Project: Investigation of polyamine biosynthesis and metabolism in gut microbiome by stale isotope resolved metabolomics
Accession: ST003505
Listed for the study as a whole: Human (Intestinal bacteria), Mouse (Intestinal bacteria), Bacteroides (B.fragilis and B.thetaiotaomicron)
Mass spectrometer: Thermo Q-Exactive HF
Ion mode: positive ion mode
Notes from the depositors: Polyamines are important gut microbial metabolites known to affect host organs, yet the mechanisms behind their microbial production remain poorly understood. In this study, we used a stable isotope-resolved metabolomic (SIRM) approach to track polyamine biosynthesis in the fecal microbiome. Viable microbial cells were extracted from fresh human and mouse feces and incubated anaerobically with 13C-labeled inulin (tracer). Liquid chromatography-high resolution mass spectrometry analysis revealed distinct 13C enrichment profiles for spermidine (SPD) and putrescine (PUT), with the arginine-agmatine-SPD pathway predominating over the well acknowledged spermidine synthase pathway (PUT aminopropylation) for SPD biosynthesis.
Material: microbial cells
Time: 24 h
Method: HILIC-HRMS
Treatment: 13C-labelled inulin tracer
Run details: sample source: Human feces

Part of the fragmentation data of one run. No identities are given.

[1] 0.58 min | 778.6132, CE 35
120.8874: 91
128.9734: 100
155.0894: 83
217.8403: 89
398.8384: 95

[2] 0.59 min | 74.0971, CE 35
73.0655: 1
73.0810: 1
74.0607: 55
74.0971: 100

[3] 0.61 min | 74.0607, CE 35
73.0655: 2
74.0608: 62
74.0971: 100

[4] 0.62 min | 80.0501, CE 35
53.0395: 1
61.0115: 1
63.9986: 2
80.0501: 100

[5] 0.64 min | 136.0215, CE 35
59.0500: 2
81.0705: 1
93.0703: 2
95.0860: 1
136.0215: 100

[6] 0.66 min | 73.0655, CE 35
53.0031: 8
57.0347: 5
63.0894: 4
73.0655: 100

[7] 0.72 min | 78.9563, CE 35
61.0115: 30
62.0193: 9
62.9906: 3
63.9986: 100
78.9564: 14

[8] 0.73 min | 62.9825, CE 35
56.3399: 2
56.6056: 2
62.9826: 100

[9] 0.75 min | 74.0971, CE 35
73.0655: 2
74.0608: 94
74.0971: 100

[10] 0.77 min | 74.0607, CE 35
56.0504: 1
74.0608: 100

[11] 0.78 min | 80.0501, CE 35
53.0395: 2
63.9986: 2
80.0501: 100

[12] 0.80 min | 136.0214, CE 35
59.0500: 3
81.0703: 1
91.0548: 1
93.0705: 3
136.0216: 100

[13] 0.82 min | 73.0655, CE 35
53.0030: 12
55.0188: 3
55.0551: 5
58.0418: 2
73.0655: 100

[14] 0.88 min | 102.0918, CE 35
58.0660: 31
72.0815: 16
74.0971: 100

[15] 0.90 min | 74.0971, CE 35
73.0656: 2
74.0607: 100
74.0971: 90

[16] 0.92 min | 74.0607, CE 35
56.0503: 1
74.0608: 100

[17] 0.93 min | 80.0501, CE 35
53.0395: 2
63.9986: 1
80.0501: 100

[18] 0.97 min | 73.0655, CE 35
53.2067: 5
62.2328: 5
73.0655: 100

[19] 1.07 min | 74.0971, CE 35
56.0504: 1
74.0971: 100

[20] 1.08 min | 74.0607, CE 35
56.0504: 1
74.0608: 100

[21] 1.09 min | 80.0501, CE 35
53.0395: 2
63.9985: 2
80.0501: 100

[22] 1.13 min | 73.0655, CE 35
53.0031: 7
55.0553: 3
58.7997: 4
60.2230: 3
68.9323: 3
73.0655: 100

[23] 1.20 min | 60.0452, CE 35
59.0613: 16
60.0453: 100
60.0816: 2

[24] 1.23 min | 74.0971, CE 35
56.0503: 1
74.0971: 100

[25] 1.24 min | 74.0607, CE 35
56.0504: 1
74.0607: 100

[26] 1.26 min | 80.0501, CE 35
53.0395: 1
63.9985: 2
80.0501: 100

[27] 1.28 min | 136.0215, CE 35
59.0500: 3
81.0705: 1
93.0704: 2
136.0215: 100

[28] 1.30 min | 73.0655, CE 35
53.0031: 8
54.4483: 4
55.0262: 4
55.0551: 10
55.4379: 4
73.0655: 100

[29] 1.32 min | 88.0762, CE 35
53.0031: 3
55.0551: 2
60.0452: 4
70.0659: 9
71.0863: 8
72.0451: 5
72.0815: 51
88.0763: 100

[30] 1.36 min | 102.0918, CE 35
58.0660: 32
72.0815: 16
74.0971: 100

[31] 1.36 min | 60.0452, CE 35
59.0613: 14
60.0453: 100
60.0816: 2

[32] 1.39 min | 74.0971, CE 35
56.0504: 2
74.0971: 100

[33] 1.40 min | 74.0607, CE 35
56.0503: 1
74.0607: 100

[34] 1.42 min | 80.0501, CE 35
53.0394: 2
63.9986: 2
80.0501: 100

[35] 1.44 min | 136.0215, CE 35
59.0500: 3
81.0706: 1
91.0547: 1
93.0704: 2
136.0216: 100

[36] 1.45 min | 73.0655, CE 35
53.0031: 10
53.8919: 5
54.3866: 5
55.0187: 6
55.0550: 7
73.0655: 100

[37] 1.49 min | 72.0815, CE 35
53.0030: 1
55.0188: 4
55.0551: 2
72.0815: 100

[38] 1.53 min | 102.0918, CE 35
58.0660: 32
72.0815: 15
74.0971: 100

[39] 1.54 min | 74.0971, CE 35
56.0503: 1
74.0972: 100

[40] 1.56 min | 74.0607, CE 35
56.0505: 1
74.0608: 100

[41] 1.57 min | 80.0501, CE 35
53.0395: 1
61.0115: 1
63.9986: 1
80.0501: 100

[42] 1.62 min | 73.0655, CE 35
50.8817: 3
51.8696: 3
53.0031: 7
55.0551: 7
67.4485: 4
73.0655: 100

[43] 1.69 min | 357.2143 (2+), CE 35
58.0660: 9
81.0705: 28
84.0813: 22
99.0444: 17
102.0917: 19
114.5654: 10
115.0391: 23
123.1169: 68
143.0941: 76
143.5958: 9
145.0495: 17
156.1020: 8
159.0652: 40
184.1331: 14
202.1073: 64
216.1229: 100
217.1263: 10
250.1541: 61
250.6559: 17
324.2174: 9
357.2142: 9
416.2272: 15

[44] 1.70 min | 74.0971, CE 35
73.0656: 3
74.0608: 100
74.0972: 41

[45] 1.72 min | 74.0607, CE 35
53.0031: 1
56.0504: 1
74.0608: 100

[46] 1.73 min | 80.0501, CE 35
53.0394: 2
63.9985: 1
80.0501: 100

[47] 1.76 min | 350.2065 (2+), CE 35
57.0707: 10
81.0705: 26
84.0813: 15
99.0445: 10
102.0917: 23
114.5652: 9
115.0392: 8
123.1169: 57
143.0941: 60
145.0495: 29
156.1020: 7
159.0652: 15
184.1328: 9
193.1383: 8
202.1073: 100
216.1229: 39
243.1463: 36
243.6487: 11
250.1541: 37
250.6552: 11
324.2169: 7
350.2057: 10

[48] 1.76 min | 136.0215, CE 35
59.0499: 3
81.0705: 2
91.0545: 1
93.0703: 2
136.0215: 100

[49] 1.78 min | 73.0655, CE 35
50.6411: 1
53.0031: 11
55.0188: 3
55.0551: 4
58.0295: 2
67.4088: 2
73.0655: 100

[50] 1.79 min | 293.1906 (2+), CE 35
57.0708: 16
59.0500: 21
62.0608: 17
71.0862: 10
81.0704: 28
84.0814: 11
85.0654: 8
85.1016: 10
101.0603: 8
102.0917: 91
123.1169: 68
143.0940: 19
145.0494: 29
193.1385: 71
193.6402: 18
202.1072: 100
203.1109: 9
293.1901: 18
302.1956: 21
324.2174: 8
345.2383: 7
402.2112: 8

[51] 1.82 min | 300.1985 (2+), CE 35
57.0708: 16
62.0609: 18
81.0705: 34
84.0813: 13
85.0653: 8
95.0859: 9
99.0445: 11
102.0917: 100
115.0392: 10
123.1170: 71
143.0941: 20
145.0497: 13
159.0650: 24
193.1385: 76
193.6400: 16
202.1073: 53
216.1228: 44
250.1541: 12
300.1987: 23
302.1958: 19
324.2171: 9
416.2290: 9

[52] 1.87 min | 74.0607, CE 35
56.0504: 1
74.0608: 100

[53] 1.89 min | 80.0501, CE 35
53.0395: 2
63.9985: 1
80.0501: 100

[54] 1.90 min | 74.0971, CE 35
56.0504: 3
74.0971: 100

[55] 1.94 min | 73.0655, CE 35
53.0031: 12
55.0193: 2
55.0551: 4
56.7367: 2
73.0655: 100

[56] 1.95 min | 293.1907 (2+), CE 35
57.0707: 17
59.0500: 14
62.0609: 17
71.0863: 8
81.0704: 25
84.0813: 10
102.0917: 100
123.1169: 73
124.1206: 7
143.0941: 19
145.0495: 34
162.0762: 8
193.1384: 77
193.6402: 20
202.1072: 94
203.1107: 10
243.1469: 8
293.1896: 20
302.1963: 20
324.2167: 10
345.2376: 9
402.2125: 10

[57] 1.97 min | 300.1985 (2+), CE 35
57.0708: 22
62.0609: 17
67.0550: 10
71.0863: 10
81.0705: 34
83.0862: 9
84.0813: 13
95.0860: 11
97.1015: 9
99.0445: 14
102.0917: 100
115.0392: 10
123.1170: 72
143.0942: 16
159.0651: 22
193.1385: 63
193.6405: 14
202.1073: 48
216.1229: 51
250.1536: 10
300.1991: 17
302.1957: 17

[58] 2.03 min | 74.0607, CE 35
56.0504: 1
74.0608: 100

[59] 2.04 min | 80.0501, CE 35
53.0395: 2
63.9986: 1
80.0501: 100

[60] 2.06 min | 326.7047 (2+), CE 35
55.0551: 5
70.0659: 100
71.0693: 5
72.0815: 62
84.0450: 6
86.0970: 51
130.0499: 13
147.0762: 31
169.1334: 19
185.1648: 29
197.1282: 10
213.1231: 3
213.1597: 11
227.1026: 11
244.1289: 63
245.1320: 6
310.2136: 3
